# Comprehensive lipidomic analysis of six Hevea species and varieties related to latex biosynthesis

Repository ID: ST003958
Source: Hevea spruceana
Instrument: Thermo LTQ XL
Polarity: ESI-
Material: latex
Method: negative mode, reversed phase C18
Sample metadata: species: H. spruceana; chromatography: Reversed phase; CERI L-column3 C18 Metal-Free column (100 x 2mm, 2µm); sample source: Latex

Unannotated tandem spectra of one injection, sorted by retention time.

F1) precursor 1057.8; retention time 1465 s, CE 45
102.1 27
105.5 26
107.3 27
111.6 26
152.7 26
153.4 28
183.7 31
195.6 24
199.4 34
209.3 25
243.4 27
281.2 30
287.7 28
297.4 27
395.7 30
427.7 23
435.6 28
832.7 24
974.1 34
1057.8 100

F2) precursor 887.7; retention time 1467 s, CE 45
121.7 27
145.8 39
169.8 36
196.0 31
242.3 35
272.3 34
281.4 33
337.7 31
339.5 35
502.7 31
725.5 31
887.7 100

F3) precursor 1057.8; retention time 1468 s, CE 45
100.3 32
100.5 23
117.7 27
122.9 27
139.1 28
151.8 28
211.1 28
225.1 26
239.9 26
281.2 39
303.3 25
303.5 31
465.9 33
530.2 29
591.9 26
845.0 23
914.7 27
951.3 24
988.1 28
1057.8 100

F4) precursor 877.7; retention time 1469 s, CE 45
108.0 56
132.0 55
156.1 59
316.4 50
639.5 65
738.8 61
875.8 57
877.7 100

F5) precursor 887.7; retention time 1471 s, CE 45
100.1 12
101.7 11
121.3 15
129.4 15
171.9 12
174.1 12
198.3 12
198.4 10
204.2 11
215.1 11
341.8 12
350.1 12
368.0 16
402.3 13
495.0 17
519.0 13
521.8 11
541.5 12
736.0 13
741.7 14
887.7 100

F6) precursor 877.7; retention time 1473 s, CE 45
103.2 34
118.6 32
122.5 32
125.8 33
131.4 37
133.1 36
150.4 37
153.8 35
175.7 36
187.7 31
191.6 30
227.3 32
282.6 31
350.8 38
373.9 37
503.6 34
539.3 36
872.3 33
877.7 100

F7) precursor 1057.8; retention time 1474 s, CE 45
103.4 24
128.6 18
143.4 26
147.8 22
178.7 21
238.0 20
238.7 19
252.0 20
266.3 21
271.7 20
286.5 21
303.1 25
355.0 24
393.6 24
414.4 23
473.1 21
747.6 21
788.0 25
819.9 22
1053.1 22
1057.8 100

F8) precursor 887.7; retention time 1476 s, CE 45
126.1 16
126.3 14
157.2 16
168.6 15
178.5 14
181.4 14
238.8 15
248.4 16
288.9 14
345.5 16
375.4 15
378.3 16
451.5 14
479.7 16
496.1 13
542.0 16
565.2 16
569.5 14
587.3 15
610.5 16
639.0 17
842.5 17
887.7 100

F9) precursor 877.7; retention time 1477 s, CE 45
122.3 68
129.8 49
133.1 57
143.8 61
185.0 58
188.1 52
189.0 58
194.4 59
222.0 61
226.9 50
261.2 54
264.8 53
363.7 53
426.5 55
447.1 70
552.4 49
807.9 59
877.6 100

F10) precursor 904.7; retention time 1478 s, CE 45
104.9 70
106.5 76
108.7 84
139.2 79
163.4 93
167.3 77
169.9 74
174.3 76
181.3 72
197.1 80
204.9 76
340.7 82
354.8 100
608.3 78
617.3 82
694.9 87

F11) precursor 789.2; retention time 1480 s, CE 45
102.9 11
115.9 12
119.6 9
130.5 10
137.4 10
139.5 11
167.6 10
214.8 10
217.1 9
227.7 11
245.0 12
272.4 12
353.0 11
397.7 10
464.1 11
786.8 11
789.2 100

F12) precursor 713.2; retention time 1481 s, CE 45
102.2 25
107.3 18
203.1 20
206.4 19
212.7 21
297.3 19
303.1 22
331.0 21
351.2 21
366.7 22
419.4 23
468.9 20
503.6 19
669.2 59
690.3 21
713.2 100

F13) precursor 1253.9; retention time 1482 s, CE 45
104.7 52
109.3 45
110.5 51
111.3 53
117.1 49
124.1 45
142.8 46
171.1 66
183.1 43
193.1 44
232.1 44
248.5 52
268.3 42
311.8 43
314.5 45
326.0 43
424.9 41
641.5 41
648.7 44
716.9 55
991.5 44
1017.2 44
1129.3 100

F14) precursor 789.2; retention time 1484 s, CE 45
102.3 9
116.9 11
121.0 9
130.8 11
135.3 10
145.5 10
240.1 10
279.0 10
308.0 10
324.9 10
471.1 11
540.1 9
540.1 10
669.0 14
751.1 10
758.0 10
789.2 100

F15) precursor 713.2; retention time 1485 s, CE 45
104.0 23
105.3 21
114.5 21
119.1 29
130.0 21
130.6 22
132.0 21
134.7 23
144.7 19
152.7 19
181.8 27
226.8 25
240.5 24
241.8 23
251.0 23
669.2 33
713.2 100

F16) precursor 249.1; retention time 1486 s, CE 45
100.8 84
103.3 71
103.3 71
105.8 85
106.8 89
113.5 85
113.7 99
148.5 81
160.2 83
183.5 83
185.2 100
202.6 93

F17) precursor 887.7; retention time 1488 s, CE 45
142.4 93
145.3 79
149.1 81
162.2 75
163.7 77
186.7 73
189.2 72
196.3 100
233.4 76
250.3 99
253.5 92
292.6 78
295.1 84
345.1 82
383.3 82
405.1 97
455.3 80
686.6 76
763.7 82

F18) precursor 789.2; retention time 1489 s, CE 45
114.1 11
131.0 9
133.7 9
138.2 10
154.2 12
162.6 11
204.7 11
207.9 10
231.9 10
356.0 10
439.2 10
650.8 10
695.2 10
789.2 100

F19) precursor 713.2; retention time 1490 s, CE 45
106.1 19
115.3 21
118.1 20
136.6 23
137.9 20
138.9 24
154.7 18
154.7 17
164.1 19
299.8 22
319.3 23
429.4 18
528.5 21
574.7 23
669.2 27
686.1 25
713.2 100

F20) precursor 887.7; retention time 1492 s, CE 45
117.5 88
168.6 80
193.3 100
226.5 96
294.7 88
321.2 85
338.6 87
629.8 89
755.7 97

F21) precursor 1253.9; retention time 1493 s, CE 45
119.0 66
120.1 64
137.9 60
152.6 63
155.1 52
160.4 53
193.8 67
306.6 55
383.7 60
625.6 56
635.3 68
679.8 61
1119.4 60
1129.4 100

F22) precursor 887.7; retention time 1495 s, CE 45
121.6 86
127.6 72
127.7 77
137.7 100
141.0 76
183.9 81
192.3 79
217.8 87
229.0 82
233.6 79
299.1 96
355.7 98
450.7 86
453.7 80
499.9 74
607.7 93
637.2 80
756.0 88

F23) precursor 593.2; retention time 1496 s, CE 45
109.7 29
111.0 22
120.8 26
140.6 26
143.5 22
161.5 20
188.9 21
191.9 22
205.2 29
210.6 18
224.1 18
224.3 19
258.3 21
265.1 23
271.6 20
372.2 22
386.6 21
397.1 22
405.5 19
439.3 22
545.1 22
593.2 100

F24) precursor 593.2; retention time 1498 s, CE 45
114.7 20
137.4 20
140.6 21
158.4 22
161.7 25
166.5 20
175.1 23
175.2 19
266.5 20
297.0 21
349.1 19
349.5 22
383.0 24
401.8 21
447.9 20
517.2 21
553.6 20
593.2 100

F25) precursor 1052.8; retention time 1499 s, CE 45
119.8 100
132.3 84
145.9 83
158.1 88
181.5 83
197.9 86
242.6 85
251.0 80
254.4 84
260.1 79
324.5 91
393.1 94
416.5 87
661.5 76
671.5 88
727.7 71

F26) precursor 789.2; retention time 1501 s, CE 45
106.9 12
113.0 9
114.8 10
128.1 9
155.0 11
183.7 11
191.0 9
216.5 9
577.2 9
662.2 10
737.6 10
789.2 100

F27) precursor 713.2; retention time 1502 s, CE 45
116.8 18
123.0 18
128.1 18
140.6 14
149.5 17
161.2 14
163.2 17
177.2 19
314.1 18
331.4 19
351.9 16
356.0 21
368.8 15
462.3 18
542.8 16
614.6 19
669.2 24
678.7 17
713.2 100

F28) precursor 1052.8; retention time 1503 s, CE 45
166.0 88
275.8 94
344.1 100
364.6 84
389.1 86
541.1 85
594.4 84
710.3 92
796.4 98
825.1 92
946.6 90

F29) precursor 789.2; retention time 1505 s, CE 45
105.6 13
110.8 10
129.8 10
136.1 10
192.7 10
288.5 11
315.7 10
789.2 100

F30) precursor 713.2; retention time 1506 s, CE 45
102.8 23
111.6 24
122.7 22
142.3 20
145.3 22
164.9 24
168.8 23
184.6 23
263.5 23
281.0 26
376.3 20
393.8 23
636.0 22
669.2 54
670.2 30
713.2 100

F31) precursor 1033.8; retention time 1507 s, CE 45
105.6 39
112.5 46
137.9 39
138.0 49
174.9 58
192.0 48
201.7 46
217.9 51
231.0 40
246.6 44
260.6 45
267.6 47
278.4 38
283.6 43
391.6 43
423.0 48
478.1 46
493.9 55
544.5 44
1033.8 100

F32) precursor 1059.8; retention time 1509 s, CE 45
105.4 20
111.0 24
113.2 23
152.3 20
172.2 26
240.4 23
254.8 20
254.8 20
344.5 23
391.6 22
408.0 22
762.4 21
937.6 23
1059.8 100

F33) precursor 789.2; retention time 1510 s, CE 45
142.7 12
187.1 12
230.1 12
280.5 12
300.8 12
368.8 13
632.2 13
648.9 12
750.4 11
789.2 100

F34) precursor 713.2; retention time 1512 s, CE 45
105.3 21
106.4 21
110.7 25
113.6 24
114.3 22
115.8 20
163.2 22
210.6 19
221.4 23
282.9 23
379.2 20
464.0 20
471.2 21
552.6 21
568.0 20
669.2 33
713.2 100

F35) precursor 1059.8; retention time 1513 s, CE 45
100.8 25
107.7 29
121.6 29
122.2 30
131.7 26
151.7 32
156.8 32
176.4 26
198.3 33
222.5 32
266.4 27
292.6 29
362.3 35
418.5 30
493.0 31
494.0 29
676.8 29
1059.8 100

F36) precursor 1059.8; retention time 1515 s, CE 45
104.7 44
107.1 42
115.5 49
123.0 58
149.4 50
173.9 47
206.0 52
253.3 45
269.0 59
345.8 42
430.7 50
1059.8 100

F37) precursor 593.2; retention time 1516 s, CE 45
112.3 25
112.4 26
114.3 30
117.7 30
129.5 25
161.8 27
225.6 27
229.6 25
311.6 30
318.0 28
330.5 31
381.8 28
395.6 28
409.4 28
510.0 29
593.2 100

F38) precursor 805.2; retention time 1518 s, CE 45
110.0 37
115.6 37
168.6 38
177.3 44
207.9 40
268.0 35
283.7 47
316.2 36
391.1 47
596.1 48
629.2 41
725.4 40
742.3 46
787.8 39
805.2 100

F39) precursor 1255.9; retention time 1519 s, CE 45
113.5 87
138.2 81
139.2 84
159.1 84
186.8 84
194.0 75
213.9 99
270.7 90
281.3 96
391.4 86
405.1 81
441.2 90
496.6 83
738.9 100
774.7 93
986.3 84
1089.4 82
1094.9 79

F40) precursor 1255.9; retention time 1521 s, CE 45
105.2 64
176.5 62
217.9 58
227.2 64
251.6 62
296.6 65
387.5 73
458.8 62
578.2 65
718.7 68
797.7 72
860.6 62
1129.3 100
